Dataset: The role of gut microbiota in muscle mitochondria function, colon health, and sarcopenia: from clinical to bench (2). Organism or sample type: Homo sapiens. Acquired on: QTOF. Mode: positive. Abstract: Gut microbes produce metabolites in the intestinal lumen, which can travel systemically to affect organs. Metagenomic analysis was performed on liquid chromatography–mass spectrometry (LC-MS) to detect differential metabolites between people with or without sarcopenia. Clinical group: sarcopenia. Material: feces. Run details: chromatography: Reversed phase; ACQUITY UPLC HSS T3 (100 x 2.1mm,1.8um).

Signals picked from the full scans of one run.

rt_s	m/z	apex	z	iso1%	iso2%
469	81.0	2.9e2	-	-	-
470	1096.6	3.9e2	-	-	-
470	431.3	2.5e2	-	-	-
470	346.3	4.0e2	-	-	-
471	229.1	2.4e2	-	-	-
471	263.0	6.9e2	-	-	-
471	346.3	3.9e2	-	-	-
471	315.2	3.8e2	-	-	-
472	281.2	1.1e3	-	-	-
472	228.1	4.9e2	-	-	-
473	321.3	1.1e3	-	-	-
473	434.3	5.1e2	-	-	-
473	428.3	3.6e2	-	-	-
473	513.4	8.1e2	-	-	-
473	80.9	3.5e2	-	-	-
474	304.3	6.8e2	-	-	-
474	328.2	4.9e2	-	-	-
475	335.3	1.5e3	1	20	-
475	333.2	5.9e2	-	-	-
475	375.3	1.3e3	-	-	-
475	295.2	6.7e2	-	-	-
475	311.2	5.0e2	-	-	-
476	317.2	1.8e3	1	21	-
476	209.2	1.3e3	-	-	-
476	365.3	2.8e2	-	-	-
477	449.3	1.9e3	1	28	-
477	395.3	1.1e3	-	-	-
477	437.3	8.5e2	-	-	-
477	444.3	5.8e2	-	-	-
477	211.1	4.3e2	-	-	-
477	119.1	9.6e2	-	-	-
477	81.0	3.8e2	-	-	-
478	453.2	9.0e2	-	-	-
479	309.2	4.6e2	-	-	-
479	299.3	3.5e2	-	-	-
480	462.3	1.0e3	-	-	-
480	453.3	1.0e3	-	-	-
480	160.0	2.5e2	-	-	-
481	159.0	3.7e2	-	-	-
481	396.3	2.9e2	-	-	-
481	451.2	8.3e2	-	-	-
482	379.3	4.4e2	-	-	-
482	353.3	3.2e2	-	-	-
482	332.3	3.1e2	-	-	-
483	373.2	4.0e2	-	-	-
483	321.2	6.3e2	-	-	-
484	446.3	1.6e3	1	35	-
484	295.2	5.8e2	-	-	-
484	163.1	5.1e2	-	-	-
484	81.1	3.9e2	-	-	-
484	241.0	3.6e2	-	-	-
484	501.3	2.8e2	-	-	-
485	83.0	2.6e2	-	-	-
486	432.2	9.8e2	1	37	-
486	119.1	6.4e2	-	-	-
486	143.0	6.1e2	-	-	-
486	334.1	6.0e2	-	-	-
486	302.3	5.5e2	-	-	-
486	108.0	5.4e2	-	-	-
486	159.0	3.1e2	-	-	-
487	277.2	7.0e2	-	-	-
487	349.2	6.7e2	-	-	-
487	449.2	3.4e2	-	-	-
488	478.2	4.8e2	-	-	-
489	341.4	1.8e3	1	29	-
489	879.5	8.8e2	-	-	-
489	595.3	8.2e2	-	-	-
489	339.3	6.9e2	-	-	-
489	299.3	5.9e2	-	-	-
489	331.3	4.3e2	-	-	-
489	541.2	3.6e2	-	-	-
489	277.2	3.1e2	-	-	-
490	355.3	5.7e2	-	-	-
490	484.2	4.4e2	-	-	-
490	316.3	3.4e2	-	-	-
490	351.3	4.2e2	-	-	-
491	235.2	1.1e3	-	-	-
491	81.0	3.6e2	-	-	-
491	391.2	1.1e3	-	-	-
491	431.3	8.0e2	-	-	-
492	326.2	7.9e2	-	-	-
492	437.3	4.3e2	-	-	-
492	375.4	1.2e3	-	-	-
492	526.4	2.7e2	-	-	-
493	269.2	3.1e2	-	-	-
493	81.1	2.7e2	-	-	-
494	105.0	8.4e2	-	-	-
494	467.2	1.2e3	-	-	-
494	158.0	6.6e2	-	-	-
494	159.0	3.5e2	-	-	-
495	211.1	7.2e2	-	-	-
495	233.2	5.9e2	-	-	-
495	977.6	9.2e2	-	-	-
496	377.3	2.1e3	1	20	-
496	195.1	1.3e3	-	-	-
496	319.3	7.7e2	-	-	-
496	418.4	7.5e2	-	-	-
496	265.2	4.1e2	-	-	-
496	718.3	3.2e2	-	-	-
496	301.3	6.1e2	-	-	-
497	410.3	1.0e3	-	-	-
497	393.3	9.8e2	-	-	-
498	823.5	2.3e3	1	48	21
498	500.3	1.8e3	1	32	-
498	767.6	1.4e3	1	42	-
498	473.2	7.8e2	1	47	-
498	339.3	5.8e2	-	-	-
498	929.5	4.1e2	-	-	-
498	458.3	1.4e3	1	26	-
498	828.6	5.9e2	1	70	-
498	516.2	5.8e2	-	-	-
498	81.1	3.1e2	-	-	-
498	475.3	2.8e2	-	-	-
499	424.3	4.9e2	-	-	-
499	373.2	3.6e2	-	-	-
500	413.3	1.4e3	-	-	-
500	537.3	1.2e3	-	-	-
500	805.6	8.2e2	-	-	-
500	408.3	2.2e3	1	24	-
500	852.6	1.2e3	1	62	-
500	395.3	3.7e2	-	-	-
500	519.3	3.6e2	-	-	-
500	455.3	3.4e2	-	-	-
501	460.3	1.4e3	-	-	-
501	281.2	9.6e2	-	-	-
501	477.3	5.4e2	-	-	-
501	547.4	4.3e2	-	-	-
501	95.1	2.9e2	-	-	-
501	476.3	9.7e2	-	-	-
501	461.3	7.7e2	-	-	-
501	897.7	7.5e2	-	-	-
501	898.7	6.9e2	-	-	-
501	549.4	2.7e2	-	-	-
502	289.2	8.2e2	-	-	-
502	501.3	4.0e2	-	-	-
502	333.2	9.4e2	-	-	-
502	521.3	3.5e2	-	-	-
502	482.4	2.9e2	-	-	-
503	355.3	4.9e2	-	-	-
503	483.3	4.1e2	-	-	-
503	309.2	3.6e2	-	-	-
503	581.4	4.4e2	-	-	-
503	331.3	3.8e2	-	-	-
503	251.2	3.2e2	-	-	-
504	338.2	4.5e2	-	-	-
504	559.5	4.1e2	-	-	-
504	567.3	3.6e2	-	-	-
504	428.3	5.9e2	-	-	-
504	566.3	5.0e2	-	-	-
504	311.2	3.8e2	-	-	-
504	427.4	3.3e2	-	-	-
505	433.3	1.6e3	-	-	-
505	351.3	7.1e2	-	-	-
505	158.0	6.2e2	-	-	-
505	503.4	4.3e2	-	-	-
505	332.3	3.7e2	-	-	-
505	367.4	6.7e2	-	-	-
506	451.3	1.9e3	1	24	-
506	446.3	1.1e3	1	30	-
506	391.2	9.0e2	-	-	-
506	159.0	2.8e2	-	-	-
506	229.1	2.8e2	-	-	-
506	314.3	8.3e2	-	-	-
506	143.0	6.0e2	-	-	-
506	335.2	3.8e2	-	-	-
507	328.2	1.5e3	-	-	-
507	257.0	8.7e2	-	-	-
507	347.2	4.1e2	-	-	-
507	297.2	1.6e3	-	-	-
507	181.0	1.3e3	-	-	-
507	431.2	9.0e2	-	-	-
507	307.2	7.0e2	-	-	-
507	328.2	2.8e2	-	-	-
508	195.1	3.0e2	-	-	-
508	319.2	1.5e3	1	21	28
508	356.4	1.0e3	-	-	-
508	569.3	3.7e2	-	-	-
509	424.3	1.2e3	-	-	-
509	309.2	1.0e3	-	-	-
509	397.3	3.3e2	-	-	-
509	454.3	1.3e3	-	-	-
509	476.3	3.5e2	-	-	-
510	341.2	7.1e2	-	-	-
510	537.3	1.2e3	-	-	-
510	301.2	9.9e2	-	-	-
510	531.3	8.2e2	-	-	-
510	473.3	5.5e2	-	-	-
510	400.4	2.8e2	-	-	-
511	317.2	2.3e3	1	22	-
511	392.3	7.0e2	-	-	-
511	263.0	6.1e2	-	-	-
511	415.2	1.3e3	-	-	-
511	437.2	1.0e3	-	-	-
512	298.2	4.1e2	-	-	-
513	569.3	5.1e2	-	-	-
513	241.0	3.0e2	-	-	-
513	391.2	4.0e2	-	-	-
513	311.2	3.6e2	-	-	-
514	421.3	6.0e2	-	-	-
514	476.3	5.3e2	-	-	-
